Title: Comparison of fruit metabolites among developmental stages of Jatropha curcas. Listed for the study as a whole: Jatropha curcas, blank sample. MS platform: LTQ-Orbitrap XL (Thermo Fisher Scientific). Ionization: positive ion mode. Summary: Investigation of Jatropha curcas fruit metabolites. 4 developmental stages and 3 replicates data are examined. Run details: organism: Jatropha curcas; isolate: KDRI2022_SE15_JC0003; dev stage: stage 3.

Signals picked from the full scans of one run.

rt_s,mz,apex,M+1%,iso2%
987,153.018,4.4e4,-,-
987,274.548,4.2e4,-,-
989,274.176,4.9e4,-,-
989,1213.266,3.6e4,67,-
991,304.187,1.9e5,-,-
991,572.292,1.3e5,-,-
993,599.160,3.1e4,-,-
995,453.139,5.9e4,-,-
995,256.039,5.1e4,-,-
995,535.270,3.2e4,-,-
996,298.097,2.2e5,-,-
996,918.440,4.3e4,-,-
1000,208.060,3.5e5,11,-
1000,805.110,7.1e4,-,-
1000,413.141,4.3e4,-,-
1000,419.441,3.7e4,-,-
1002,130.008,3.1e5,-,-
1002,822.136,1.5e5,34,-
1002,787.099,9.5e4,42,-
1002,172.055,3.4e4,-,-
1004,411.951,9.8e4,-,-
1004,192.581,8.6e4,22,-
1004,564.602,3.7e4,-,-
1004,534.936,3.6e4,-,-
1006,163.039,1.9e5,-,-
1006,425.066,9.6e4,-,-
1006,447.245,8.5e4,-,-
1006,546.278,7.5e4,-,-
1008,461.224,1.7e5,-,-
1008,191.091,7.5e4,-,-
1008,173.081,5.7e4,-,-
1008,223.108,5.4e4,-,-
1010,209.138,8.8e4,-,-
1010,395.156,7.4e4,-,-
1010,297.242,7.1e4,-,-
1010,235.175,7.1e4,-,-
1010,819.108,6.0e4,-,-
1010,254.196,5.6e4,-,-
1010,1146.754,3.8e4,-,-
1010,179.064,3.6e4,-,-
1010,297.140,3.4e4,-,-
1010,158.000,3.4e4,-,-
1011,503.282,6.2e4,-,-
1013,271.790,2.0e5,39,-
1013,407.182,1.1e5,-,-
1013,229.071,6.6e4,-,-
1013,871.266,5.6e4,-,-
1013,1159.329,4.9e4,54,-
1015,743.202,5.3e4,-,-
1015,315.071,4.1e4,-,-
1017,415.448,5.6e4,-,-
1017,444.107,4.5e4,-,-
1017,180.159,3.2e4,-,-
1019,130.008,3.8e5,-,-
1019,143.040,1.7e5,-,-
1019,201.993,8.9e4,-,-
1019,199.180,7.6e4,-,-
1019,415.198,7.2e4,-,-
1019,116.976,5.6e4,-,-
1019,148.018,4.8e4,-,-
1019,185.117,4.4e4,-,-
1019,537.209,4.0e4,-,-
1019,629.171,3.8e4,-,-
1021,818.105,1.6e5,-,-
1021,235.175,6.3e4,-,-
1021,102.090,4.1e4,-,-
1021,485.092,3.7e4,-,-
1023,553.595,5.0e4,-,-
1025,1305.387,6.5e4,-,-
1025,741.202,6.0e4,-,-
1027,623.118,5.4e4,-,-
1027,1109.492,3.1e4,108,-
1029,1013.271,3.7e5,47,22
1029,379.160,1.5e5,-,-
1029,523.103,1.2e5,-,-
1029,135.102,9.0e4,-,-
1029,669.124,8.4e4,30,-
1029,316.061,6.1e4,-,-
1029,435.129,5.1e4,-,-
1029,339.571,5.1e4,38,-
1029,285.097,4.8e4,-,-
1029,319.057,4.6e4,-,-
1029,1036.982,3.5e4,-,-
1029,470.165,3.2e4,-,-
1031,621.142,8.6e4,28,-
1031,397.170,8.3e4,-,-
1031,414.197,5.8e4,-,-
1031,1129.122,4.1e4,64,-
1033,281.113,1.3e5,-,-
1033,172.153,5.1e4,-,-
1033,158.000,3.1e4,-,-
1034,188.071,2.4e5,-,-
1034,476.260,2.2e5,22,-
1034,909.209,1.9e5,48,11
1034,231.170,1.8e5,-,-
1034,553.595,6.9e4,-,-
1034,283.118,5.6e4,-,-
1034,316.187,3.5e4,-,-
1036,968.231,5.3e4,51,-
1036,789.151,4.4e4,-,-
